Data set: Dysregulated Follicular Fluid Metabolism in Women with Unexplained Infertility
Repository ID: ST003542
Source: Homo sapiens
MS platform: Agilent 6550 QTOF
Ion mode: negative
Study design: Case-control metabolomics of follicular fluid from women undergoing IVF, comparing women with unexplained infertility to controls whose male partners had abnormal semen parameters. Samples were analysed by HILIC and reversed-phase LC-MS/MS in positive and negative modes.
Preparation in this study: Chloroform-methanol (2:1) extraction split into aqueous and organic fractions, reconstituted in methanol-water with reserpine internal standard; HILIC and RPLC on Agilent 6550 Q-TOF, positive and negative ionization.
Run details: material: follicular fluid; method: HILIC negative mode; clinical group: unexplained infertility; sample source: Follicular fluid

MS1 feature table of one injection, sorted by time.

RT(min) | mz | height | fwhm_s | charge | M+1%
16.12 | 189.0353 | 3.9e2 | 11 | - | -
16.12 | 157.8590 | 3.7e2 | 25 | - | -
16.16 | 113.0213 | 2.3e3 | 51 | - | -
16.16 | 353.1387 | 1.3e3 | 65 | - | -
16.16 | 236.9116 | 5.4e2 | 37 | - | -
16.16 | 159.8414 | 4.4e2 | 45 | - | -
16.16 | 172.9537 | 4.3e2 | 28 | - | -
16.16 | 141.0633 | 4.0e2 | 20 | - | -
16.16 | 617.2957 | 3.6e2 | 33 | - | -
16.16 | 294.0775 | 3.2e2 | 14 | - | -
16.19 | 337.0700 | 2.0e3 | 28 | 1 | 17
16.19 | 128.0320 | 8.3e2 | 71 | - | -
16.19 | 253.8213 | 8.3e2 | 69 | - | -
16.19 | 137.0306 | 6.6e2 | 23 | - | -
16.25 | 170.8291 | 9.9e2 | 37 | - | -
16.25 | 258.9164 | 4.4e2 | 34 | - | -
16.25 | 135.8911 | 3.5e2 | 9 | - | -
16.25 | 493.1107 | 3.4e2 | 22 | - | -
16.25 | 333.0682 | 3.3e2 | 11 | - | -
16.26 | 256.8167 | 8.0e2 | 80 | - | -
16.26 | 168.8320 | 7.2e2 | 50 | - | -
16.26 | 156.9392 | 5.4e2 | 40 | - | -
16.26 | 112.0092 | 5.3e2 | 39 | - | -
16.26 | 327.0172 | 5.1e2 | 13 | - | -
16.26 | 251.0339 | 4.8e2 | 24 | - | -
16.26 | 116.9244 | 3.6e2 | 9 | - | -
16.26 | 157.0090 | 3.5e2 | 11 | - | -
16.28 | 259.8110 | 3.5e3 | 80 | - | -
16.28 | 173.0417 | 2.8e3 | 97 | 1 | 15
16.28 | 133.0104 | 1.7e3 | 68 | - | -
16.28 | 325.0722 | 9.8e2 | 94 | - | -
16.28 | 203.7953 | 4.3e2 | 21 | - | -
16.28 | 210.9274 | 2.5e2 | 17 | - | -
16.30 | 295.0616 | 1.3e3 | 46 | - | -
16.30 | 186.0733 | 5.5e2 | 57 | - | -
16.34 | 394.0582 | 1.9e3 | 26 | - | -
16.34 | 335.9226 | 9.0e2 | 28 | - | -
16.34 | 521.1055 | 3.9e2 | 13 | - | -
16.34 | 208.9087 | 3.8e2 | 33 | - | -
16.37 | 389.0875 | 2.0e3 | 28 | - | -
16.37 | 105.0052 | 8.5e2 | 32 | - | -
16.37 | 316.0666 | 5.6e2 | 65 | - | -
16.37 | 217.0402 | 4.8e2 | 20 | - | -
16.37 | 405.0971 | 4.8e2 | 49 | - | -
16.37 | 381.0778 | 3.7e2 | 24 | - | -
16.37 | 298.0241 | 3.6e2 | 25 | - | -
16.43 | 393.0416 | 3.7e3 | 24 | - | -
16.43 | 396.0715 | 2.7e3 | 24 | - | -
16.43 | 367.0642 | 8.7e2 | 30 | - | -
16.43 | 523.1225 | 7.2e2 | 19 | - | -
16.43 | 118.0261 | 7.0e2 | 35 | - | -
16.43 | 365.0462 | 4.6e2 | 23 | - | -
16.47 | 392.0448 | 8.7e2 | 26 | - | -
16.47 | 163.0194 | 7.7e2 | 30 | - | -
16.47 | 351.0692 | 7.4e2 | 24 | - | -
16.47 | 108.0419 | 6.1e2 | 32 | - | -
16.47 | 535.1336 | 4.7e2 | 10 | - | -
16.47 | 189.0264 | 3.7e2 | 15 | - | -
16.49 | 261.8080 | 7.3e2 | 79 | - | -
16.49 | 221.0255 | 6.6e2 | 26 | - | -
16.49 | 342.0205 | 3.3e2 | 12 | - | -
16.50 | 115.0002 | 7.4e2 | 69 | - | -
16.50 | 303.0664 | 6.6e2 | 66 | - | -
16.50 | 401.0753 | 3.5e2 | 22 | - | -
16.54 | 104.0040 | 2.1e3 | 38 | - | -
16.54 | 441.1909 | 9.6e2 | 81 | - | -
16.54 | 161.0412 | 7.3e2 | 39 | - | -
16.54 | 429.0275 | 7.1e2 | 23 | - | -
16.54 | 172.8330 | 5.3e2 | 13 | - | -
16.54 | 825.0487 | 4.9e2 | 11 | - | -
16.54 | 887.0502 | 4.6e2 | 11 | - | -
16.54 | 809.0372 | 4.2e2 | 14 | - | -
16.54 | 236.9094 | 4.2e2 | 16 | - | -
16.61 | 297.0049 | 7.4e2 | 35 | - | -
16.61 | 903.0431 | 6.2e2 | 11 | - | -
16.61 | 949.0446 | 5.7e2 | 12 | - | -
16.61 | 891.0584 | 4.9e2 | 13 | - | -
16.61 | 879.0485 | 4.2e2 | 14 | - | -
16.65 | 697.4591 | 2.7e3 | 10 | - | -
16.65 | 699.4681 | 2.1e3 | 7 | 1 | 37
16.65 | 409.0523 | 1.6e3 | 43 | - | -
16.65 | 225.0604 | 1.2e3 | 62 | - | -
16.65 | 413.0867 | 9.7e2 | 60 | - | -
16.65 | 266.0549 | 7.7e2 | 60 | - | -
16.65 | 516.5602 | 6.9e2 | 20 | - | -
16.65 | 855.0434 | 5.7e2 | 14 | - | -
16.65 | 157.8590 | 4.6e2 | 24 | - | -
16.65 | 414.1037 | 4.3e2 | 58 | - | -
16.67 | 711.4749 | 2.9e3 | 7 | 1 | 46
16.67 | 155.8618 | 1.5e3 | 64 | - | -
16.67 | 701.0232 | 4.1e2 | 13 | - | -
16.68 | 243.0463 | 2.7e3 | 115 | 1 | 20
16.68 | 987.4872 | 9.4e2 | 5 | - | -
16.68 | 394.2747 | 6.9e2 | 16 | - | -
16.68 | 287.0681 | 6.2e2 | 27 | - | -
16.68 | 510.0582 | 6.0e2 | 21 | - | -
16.68 | 377.0721 | 5.8e2 | 14 | - | -
16.68 | 777.0338 | 4.9e2 | 13 | - | -
16.70 | 409.3047 | 2.2e3 | 14 | 1 | 37
16.70 | 593.1229 | 1.5e3 | 55 | 1 | 52
16.70 | 450.5635 | 5.2e2 | 12 | - | -
16.70 | 765.0333 | 4.3e2 | 16 | - | -
16.73 | 451.0694 | 1.9e3 | 55 | - | -
16.73 | 527.3296 | 1.5e3 | 11 | - | -
16.73 | 337.0510 | 9.0e2 | 23 | - | -
16.73 | 250.9903 | 8.5e2 | 10 | - | -
16.73 | 698.5209 | 8.2e2 | 10 | - | -
16.73 | 170.0139 | 7.9e2 | 37 | - | -
16.73 | 215.0212 | 5.8e2 | 18 | - | -
16.73 | 429.0715 | 5.0e2 | 10 | - | -
16.79 | 281.2433 | 2.5e3 | 11 | - | -
16.79 | 499.3555 | 2.3e3 | 11 | - | -
16.79 | 153.8648 | 2.0e3 | 87 | - | -
16.79 | 485.3402 | 8.6e2 | 9 | - | -
16.79 | 238.0471 | 6.5e2 | 44 | - | -
16.84 | 515.0557 | 9.7e2 | 16 | - | -
16.84 | 457.3100 | 9.6e2 | 11 | - | -
16.84 | 535.3290 | 9.5e2 | 8 | - | -
16.84 | 757.0111 | 9.3e2 | 11 | - | -
16.84 | 181.0717 | 8.0e2 | 25 | - | -
16.84 | 485.1600 | 7.9e2 | 72 | - | -
16.84 | 687.0103 | 6.5e2 | 19 | - | -
16.85 | 451.5698 | 1.0e3 | 50 | - | -
16.85 | 723.0131 | 9.9e2 | 27 | - | -
16.85 | 419.0710 | 8.8e2 | 23 | - | -
16.85 | 294.9918 | 6.7e2 | 13 | - | -
16.87 | 509.5536 | 2.0e3 | 46 | - | -
16.87 | 937.0393 | 1.6e3 | 27 | 1 | 51
16.87 | 961.0380 | 1.5e3 | 22 | 1 | 60
16.87 | 911.0365 | 1.5e3 | 20 | - | -
16.87 | 861.0272 | 1.4e3 | 23 | - | -
16.87 | 789.0235 | 1.3e3 | 19 | - | -
16.87 | 727.0165 | 1.3e3 | 35 | - | -
16.87 | 857.0227 | 1.3e3 | 22 | - | -
16.87 | 751.0190 | 1.2e3 | 27 | - | -
16.87 | 817.0301 | 1.2e3 | 27 | - | -
16.87 | 753.0200 | 1.2e3 | 27 | - | -
16.87 | 793.0219 | 1.1e3 | 27 | - | -
16.87 | 398.2264 | 1.1e3 | 6 | - | -
16.87 | 709.0146 | 9.5e2 | 13 | - | -
16.87 | 436.5649 | 9.2e2 | 35 | 2 | 82
16.87 | 657.0036 | 8.2e2 | 12 | - | -
16.87 | 677.0155 | 8.0e2 | 40 | - | -
16.87 | 633.0079 | 7.5e2 | 31 | - | -
16.87 | 615.0182 | 7.5e2 | 21 | - | -
16.87 | 119.0160 | 6.8e2 | 23 | - | -
16.89 | 983.0498 | 1.9e3 | 23 | 1 | 43
16.89 | 889.0272 | 1.8e3 | 21 | - | -
16.89 | 925.0366 | 1.7e3 | 17 | - | -
16.89 | 969.0467 | 1.7e3 | 24 | 1 | 43
16.89 | 897.0349 | 1.7e3 | 19 | - | -
16.89 | 901.0375 | 1.7e3 | 15 | - | -
16.89 | 961.0483 | 1.7e3 | 19 | 1 | 54
16.89 | 887.0320 | 1.5e3 | 21 | 1 | 49
16.89 | 885.0362 | 1.5e3 | 20 | - | -
16.89 | 871.0261 | 1.5e3 | 19 | 1 | 43
16.89 | 899.0368 | 1.5e3 | 23 | - | -
16.89 | 879.0333 | 1.5e3 | 19 | 1 | 52
16.89 | 865.0317 | 1.5e3 | 23 | - | -
16.89 | 919.0374 | 1.4e3 | 12 | - | -
16.89 | 913.0361 | 1.4e3 | 23 | - | -
16.89 | 787.0172 | 1.4e3 | 23 | - | -
16.89 | 847.0307 | 1.4e3 | 30 | - | -
16.89 | 905.0379 | 1.4e3 | 19 | - | -
16.89 | 857.0332 | 1.3e3 | 28 | - | -
16.89 | 819.0195 | 1.3e3 | 19 | - | -
16.89 | 807.0206 | 1.3e3 | 27 | - | -
16.89 | 843.0279 | 1.2e3 | 30 | - | -
16.89 | 827.0321 | 1.2e3 | 23 | - | -
16.89 | 805.0186 | 1.2e3 | 27 | - | -
16.89 | 791.0196 | 1.1e3 | 24 | - | -
16.89 | 741.0159 | 1.1e3 | 26 | - | -
16.89 | 781.0191 | 1.1e3 | 29 | - | -
16.89 | 759.0106 | 1.1e3 | 25 | - | -
16.89 | 765.0153 | 1.1e3 | 17 | - | -
16.89 | 815.0297 | 1.0e3 | 27 | - | -
16.89 | 387.0734 | 1.0e3 | 11 | - | -
16.89 | 761.0158 | 9.7e2 | 27 | - | -
16.89 | 673.0130 | 8.9e2 | 25 | - | -
16.89 | 980.0466 | 8.7e2 | 9 | - | -
16.89 | 645.0077 | 8.4e2 | 14 | - | -
16.89 | 691.0205 | 8.3e2 | 28 | - | -
16.89 | 948.0422 | 8.2e2 | 13 | - | -
16.89 | 619.0082 | 7.7e2 | 21 | - | -
16.89 | 679.0172 | 7.7e2 | 15 | - | -
16.89 | 589.0012 | 6.6e2 | 12 | - | -
16.89 | 234.9849 | 6.4e2 | 30 | - | -
16.93 | 997.0483 | 2.2e3 | 16 | - | -
16.93 | 993.0525 | 2.1e3 | 12 | 1 | 36
16.93 | 999.0466 | 2.0e3 | 17 | - | -
16.93 | 955.0395 | 2.0e3 | 16 | 1 | 42
16.93 | 981.0473 | 1.9e3 | 17 | - | -
16.93 | 953.0437 | 1.9e3 | 16 | - | -
16.93 | 945.0374 | 1.8e3 | 11 | - | -
16.93 | 941.0383 | 1.8e3 | 19 | - | -
16.93 | 915.0363 | 1.8e3 | 16 | - | -
16.93 | 921.0358 | 1.8e3 | 23 | - | -
16.93 | 931.0419 | 1.8e3 | 19 | - | -
16.93 | 987.0457 | 1.8e3 | 14 | - | -
16.93 | 989.0488 | 1.7e3 | 15 | - | -
16.93 | 991.0520 | 1.7e3 | 17 | - | -
16.93 | 917.0376 | 1.7e3 | 17 | - | -
16.93 | 975.0360 | 1.7e3 | 12 | 1 | 42
16.93 | 965.0443 | 1.7e3 | 21 | - | -
16.93 | 933.0343 | 1.7e3 | 21 | 1 | 45
16.93 | 973.0490 | 1.7e3 | 12 | - | -
16.93 | 929.0311 | 1.7e3 | 11 | - | -
16.93 | 903.0384 | 1.7e3 | 19 | - | -
16.93 | 959.0445 | 1.7e3 | 16 | - | -
16.93 | 859.0346 | 1.7e3 | 19 | - | -
16.93 | 951.0375 | 1.6e3 | 17 | 1 | 45
16.93 | 943.0422 | 1.6e3 | 19 | - | -
16.93 | 893.0306 | 1.6e3 | 25 | 1 | 42
16.93 | 877.0274 | 1.6e3 | 19 | - | -
16.93 | 977.0503 | 1.6e3 | 8 | - | -
16.93 | 883.0308 | 1.5e3 | 23 | - | -
16.93 | 829.0260 | 1.5e3 | 19 | - | -
16.93 | 871.0327 | 1.5e3 | 37 | 1 | 42
16.93 | 891.0273 | 1.5e3 | 15 | - | -
16.93 | 841.0204 | 1.4e3 | 13 | - | -
16.93 | 825.0150 | 1.4e3 | 37 | - | -
16.93 | 803.0187 | 1.4e3 | 23 | - | -
16.93 | 869.0282 | 1.4e3 | 23 | - | -
16.93 | 833.0222 | 1.4e3 | 31 | - | -
16.93 | 907.0340 | 1.4e3 | 23 | - | -
16.93 | 821.0202 | 1.4e3 | 26 | 1 | 51
16.93 | 875.0288 | 1.4e3 | 19 | 1 | 58
16.93 | 811.0198 | 1.4e3 | 28 | - | -
16.93 | 845.0207 | 1.4e3 | 25 | - | -
16.93 | 867.0289 | 1.4e3 | 31 | - | -
16.93 | 801.0263 | 1.3e3 | 29 | - | -
16.93 | 855.0269 | 1.3e3 | 15 | - | -
16.93 | 853.0321 | 1.3e3 | 27 | - | -
16.93 | 797.0219 | 1.3e3 | 23 | - | -
16.93 | 863.0213 | 1.3e3 | 22 | - | -
16.93 | 813.0216 | 1.3e3 | 27 | - | -
16.93 | 777.0138 | 1.2e3 | 21 | - | -
16.93 | 767.0221 | 1.2e3 | 21 | - | -
16.93 | 809.0221 | 1.2e3 | 23 | - | -
16.93 | 783.0196 | 1.2e3 | 21 | - | -
16.93 | 815.0211 | 1.2e3 | 12 | - | -
16.93 | 795.0180 | 1.2e3 | 25 | - | -
16.93 | 837.0321 | 1.2e3 | 31 | - | -
16.93 | 771.0207 | 1.2e3 | 27 | - | -
16.93 | 755.0182 | 1.2e3 | 29 | - | -
16.93 | 735.0214 | 1.2e3 | 12 | - | -
16.93 | 785.0209 | 1.1e3 | 27 | - | -
16.93 | 739.0188 | 1.1e3 | 22 | - | -
16.93 | 665.0158 | 1.1e3 | 21 | - | -
16.93 | 725.0142 | 1.1e3 | 43 | - | -
16.93 | 759.0215 | 1.1e3 | 24 | - | -
16.93 | 737.0138 | 1.0e3 | 35 | - | -
16.93 | 717.0152 | 1.0e3 | 45 | - | -
16.93 | 954.0354 | 1.0e3 | 9 | - | -
16.93 | 747.0162 | 1.0e3 | 34 | - | -
16.93 | 445.0631 | 1.0e3 | 76 | - | -
16.93 | 743.0128 | 1.0e3 | 15 | - | -
16.93 | 733.0196 | 9.9e2 | 32 | - | -
16.93 | 715.0187 | 9.9e2 | 33 | - | -
16.93 | 707.0178 | 9.7e2 | 27 | - | -
16.93 | 719.0089 | 9.7e2 | 29 | - | -
16.93 | 721.0164 | 9.7e2 | 43 | - | -
16.93 | 713.0110 | 9.1e2 | 35 | - | -
16.93 | 675.0175 | 8.7e2 | 32 | - | -
16.93 | 667.0114 | 8.6e2 | 16 | - | -
16.93 | 924.0355 | 8.4e2 | 12 | - | -
16.93 | 968.0454 | 8.3e2 | 9 | - | -
16.93 | 565.0084 | 6.5e2 | 23 | - | -
16.93 | 584.9932 | 6.3e2 | 20 | - | -
16.93 | 529.0100 | 5.6e2 | 41 | - | -
16.99 | 487.0558 | 1.9e3 | 65 | - | -
16.99 | 849.0297 | 1.4e3 | 16 | 1 | 48
16.99 | 831.0228 | 1.4e3 | 23 | - | -
16.99 | 835.0223 | 1.4e3 | 21 | - | -
16.99 | 841.0302 | 1.3e3 | 32 | - | -
16.99 | 839.0183 | 1.3e3 | 18 | - | -
16.99 | 743.0226 | 1.2e3 | 17 | - | -
16.99 | 731.0178 | 1.2e3 | 45 | - | -
16.99 | 701.0186 | 1.2e3 | 15 | - | -
16.99 | 757.0171 | 1.1e3 | 18 | - | -
16.99 | 745.0168 | 1.1e3 | 23 | - | -
16.99 | 729.0194 | 1.0e3 | 38 | - | -
16.99 | 639.0104 | 9.9e2 | 27 | - | -
16.99 | 661.0104 | 9.4e2 | 21 | - | -
16.99 | 689.0151 | 9.2e2 | 25 | - | -
16.99 | 659.0118 | 8.8e2 | 12 | - | -
16.99 | 703.0173 | 8.7e2 | 25 | - | -
16.99 | 643.0139 | 8.5e2 | 12 | - | -
16.99 | 691.0085 | 8.2e2 | 27 | - | -
16.99 | 699.0094 | 8.1e2 | 27 | - | -
16.99 | 653.0163 | 7.5e2 | 34 | - | -
16.99 | 828.0243 | 6.6e2 | 19 | - | -
16.99 | 553.0087 | 6.3e2 | 12 | - | -
17.04 | 517.0538 | 4.0e3 | 55 | 2 | 65
17.04 | 442.0653 | 1.5e3 | 68 | 2 | 64
17.04 | 739.0094 | 1.0e3 | 34 | - | -
17.04 | 697.0223 | 9.2e2 | 19 | - | -
17.04 | 749.0156 | 9.2e2 | 27 | - | -
17.04 | 441.2459 | 9.0e2 | 41 | - | -
17.04 | 711.0091 | 8.9e2 | 19 | - | -
17.04 | 644.9937 | 8.5e2 | 15 | - | -
17.04 | 705.0146 | 8.4e2 | 27 | - | -
17.04 | 655.0109 | 8.0e2 | 31 | - | -
17.04 | 392.9932 | 7.3e2 | 38 | - | -
17.04 | 357.0886 | 6.9e2 | 33 | - | -
17.04 | 417.1163 | 6.9e2 | 19 | - | -
17.06 | 495.0581 | 2.4e3 | 55 | 2 | 64
17.06 | 125.0213 | 2.3e3 | 136 | - | -
17.06 | 683.0146 | 9.3e2 | 39 | - | -
17.06 | 919.0248 | 9.3e2 | 12 | - | -
17.06 | 250.9909 | 9.2e2 | 19 | - | -
17.06 | 547.0690 | 8.4e2 | 21 | - | -
17.06 | 613.0146 | 7.7e2 | 23 | - | -
17.06 | 611.0056 | 7.6e2 | 21 | - | -
17.06 | 870.0293 | 6.9e2 | 20 | - | -
17.06 | 601.0074 | 6.0e2 | 24 | - | -
17.08 | 486.5554 | 4.0e3 | 77 | - | -
17.08 | 463.0787 | 1.7e3 | 68 | - | -
17.08 | 242.1716 | 1.7e3 | 45 | - | -
17.08 | 635.0418 | 1.2e3 | 42 | - | -
17.08 | 878.6409 | 1.2e3 | 31 | - | -
17.08 | 779.0223 | 1.1e3 | 20 | - | -
17.08 | 409.2293 | 9.9e2 | 24 | - | -
17.08 | 380.9741 | 9.5e2 | 16 | - | -
17.08 | 171.0148 | 9.1e2 | 76 | - | -
17.08 | 137.0297 | 9.1e2 | 15 | - | -
17.08 | 892.6559 | 8.3e2 | 24 | - | -
17.08 | 651.0099 | 8.2e2 | 32 | - | -
17.08 | 671.0082 | 8.2e2 | 12 | - | -
17.08 | 285.0353 | 8.0e2 | 64 | - | -
17.08 | 874.6505 | 7.5e2 | 9 | - | -
17.08 | 623.0129 | 7.2e2 | 22 | - | -
17.08 | 337.0487 | 7.0e2 | 27 | - | -
17.11 | 397.2199 | 1.8e3 | 40 | - | -
17.11 | 473.0641 | 1.5e3 | 49 | 2 | 47
17.11 | 736.5979 | 1.5e3 | 35 | - | -
17.11 | 628.5548 | 1.2e3 | 24 | - | -
17.11 | 822.9243 | 1.0e3 | 12 | - | -
17.11 | 690.5708 | 1.0e3 | 68 | - | -
17.11 | 703.5765 | 9.8e2 | 24 | - | -
17.11 | 726.0889 | 8.6e2 | 55 | - | -
17.11 | 112.9830 | 8.3e2 | 38 | - | -
17.11 | 353.0696 | 7.6e2 | 31 | - | -
17.11 | 543.0009 | 6.3e2 | 20 | - | -
17.11 | 818.1331 | 5.7e2 | 50 | - | -
17.11 | 304.9906 | 5.4e2 | 23 | - | -
17.19 | 236.1007 | 1.9e3 | 43 | - | -
17.19 | 220.1423 | 1.4e3 | 33 | - | -
17.19 | 649.0589 | 1.4e3 | 56 | - | -
17.19 | 708.5828 | 1.4e3 | 56 | - | -
17.19 | 518.0559 | 1.2e3 | 50 | - | -
17.19 | 215.0238 | 1.1e3 | 19 | - | -
17.19 | 524.0590 | 1.0e3 | 62 | - | -
17.19 | 450.0620 | 1.0e3 | 80 | - | -
17.19 | 516.5588 | 1.0e3 | 60 | - | -
17.19 | 391.0904 | 1.0e3 | 13 | - | -
17.19 | 380.9792 | 8.9e2 | 36 | - | -
17.19 | 717.5001 | 8.5e2 | 20 | - | -
17.19 | 280.9788 | 7.7e2 | 34 | - | -
17.19 | 479.0723 | 7.4e2 | 24 | - | -
17.25 | 176.0408 | 3.1e3 | 148 | - | -
17.25 | 704.5843 | 2.1e3 | 35 | 1 | 45
17.25 | 447.0856 | 1.9e3 | 58 | - | -
17.25 | 515.0504 | 1.5e3 | 31 | 2 | 78
17.25 | 134.0437 | 1.4e3 | 47 | - | -
17.25 | 383.3472 | 8.4e2 | 26 | - | -
17.25 | 700.5934 | 7.2e2 | 17 | - | -
17.25 | 750.6167 | 6.7e2 | 19 | - | -
17.25 | 741.0313 | 4.8e2 | 23 | - | -
17.26 | 744.6193 | 3.8e3 | 23 | 1 | 52
17.26 | 353.1947 | 3.7e3 | 39 | 1 | 24
17.26 | 762.6278 | 2.1e3 | 31 | 1 | 60
17.26 | 433.0677 | 1.8e3 | 71 | - | -
17.26 | 817.1302 | 1.1e3 | 103 | - | -
17.26 | 731.5131 | 9.1e2 | 17 | - | -
17.26 | 728.6254 | 8.2e2 | 34 | - | -
17.26 | 369.0570 | 8.1e2 | 20 | - | -
17.26 | 249.9701 | 8.0e2 | 45 | - | -
17.26 | 152.0318 | 7.4e2 | 24 | - | -
17.26 | 186.0739 | 7.3e2 | 13 | - | -
17.26 | 656.9391 | 7.0e2 | 24 | - | -
17.31 | 421.2202 | 3.2e3 | 35 | 1 | 35
17.31 | 665.3010 | 1.8e3 | 21 | - | -
17.31 | 489.2707 | 1.8e3 | 28 | 1 | 39
17.31 | 436.0651 | 1.7e3 | 71 | - | -
17.31 | 457.1708 | 1.5e3 | 40 | - | -
17.31 | 773.5593 | 1.2e3 | 19 | - | -
17.31 | 355.0814 | 8.3e2 | 23 | - | -
17.31 | 230.9830 | 8.0e2 | 34 | - | -
17.31 | 297.0971 | 7.7e2 | 24 | - | -
17.31 | 531.2165 | 7.4e2 | 31 | - | -
17.31 | 517.2038 | 7.2e2 | 23 | - | -
17.31 | 245.0918 | 6.8e2 | 33 | - | -
17.40 | 297.1479 | 4.3e3 | 38 | 1 | 20
17.40 | 337.1997 | 3.6e3 | 30 | 1 | 19
17.40 | 381.2252 | 1.9e3 | 31 | - | -
17.40 | 393.0403 | 1.1e3 | 20 | - | -
17.40 | 421.1488 | 9.2e2 | 36 | - | -
17.40 | 425.2507 | 8.3e2 | 24 | - | -
17.40 | 557.3096 | 7.6e2 | 28 | - | -
